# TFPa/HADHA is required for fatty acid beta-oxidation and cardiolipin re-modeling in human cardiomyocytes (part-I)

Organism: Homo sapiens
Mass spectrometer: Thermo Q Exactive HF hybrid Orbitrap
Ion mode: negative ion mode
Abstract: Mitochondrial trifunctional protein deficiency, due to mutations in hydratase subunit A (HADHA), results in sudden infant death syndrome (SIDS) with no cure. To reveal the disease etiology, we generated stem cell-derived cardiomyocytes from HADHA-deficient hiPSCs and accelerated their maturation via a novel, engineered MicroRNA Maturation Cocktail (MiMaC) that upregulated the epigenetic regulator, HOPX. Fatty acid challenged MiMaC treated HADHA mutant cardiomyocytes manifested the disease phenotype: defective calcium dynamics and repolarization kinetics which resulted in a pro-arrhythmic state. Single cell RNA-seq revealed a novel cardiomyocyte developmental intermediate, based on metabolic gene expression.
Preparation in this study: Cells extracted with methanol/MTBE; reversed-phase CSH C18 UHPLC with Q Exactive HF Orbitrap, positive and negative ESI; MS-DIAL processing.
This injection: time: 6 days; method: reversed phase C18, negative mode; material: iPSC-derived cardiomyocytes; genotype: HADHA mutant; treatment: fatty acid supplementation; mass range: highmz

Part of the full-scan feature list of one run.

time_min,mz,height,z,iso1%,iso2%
3.97,1844.0115,2.7e4,1,77,-
3.97,1551.9924,2.4e4,1,91,67
3.97,1919.0082,1.8e4,-,-,-
3.97,1782.0048,1.8e4,1,91,-
3.97,1857.9701,2.8e4,-,-,-
3.97,1871.9715,1.5e4,1,89,-
3.98,1823.0136,8.0e4,1,74,40
3.98,1906.0009,2.2e4,-,-,-
3.98,1833.0164,1.6e4,-,-,-
3.98,1714.0258,9.6e4,1,87,-
3.98,1678.0403,6.7e4,-,-,-
3.98,1470.9264,3.7e4,1,73,41
3.98,1448.9460,1.9e4,1,96,40
3.98,1840.0266,1.8e4,-,-,-
3.98,1846.0450,5.5e4,1,91,-
3.98,1786.0289,3.3e4,1,109,-
3.99,1928.0263,1.6e4,1,88,-
3.99,1862.0014,2.2e4,1,81,-
3.99,1883.9878,1.8e4,-,-,-
3.99,1906.9910,1.8e4,1,97,72
4.00,1679.0450,6.3e4,1,143,-
4.00,1496.9410,3.4e4,1,91,-
4.00,1763.0228,3.1e4,-,-,-
4.00,1474.9599,2.6e4,1,71,-
4.00,1930.0157,2.5e4,1,98,96
4.00,1826.0168,2.4e4,1,76,-
4.00,1642.0390,1.8e4,-,-,-
4.00,1834.0124,1.8e4,-,-,-
4.00,1864.9875,1.7e4,-,-,-
4.00,1849.0174,9.1e4,1,83,-
4.00,1876.0438,4.9e4,-,-,-
4.00,1690.0193,4.5e4,-,-,-
4.00,1869.0422,3.1e4,-,-,-
4.00,1579.9929,2.7e4,-,-,-
4.00,1870.0169,2.6e4,1,88,-
4.00,1546.0428,2.3e4,-,-,-
4.00,1756.1029,2.2e4,1,104,-
4.00,1578.0092,2.1e4,1,86,-
4.00,1957.0469,2.0e4,1,68,39
4.00,1971.0310,1.6e4,-,-,-
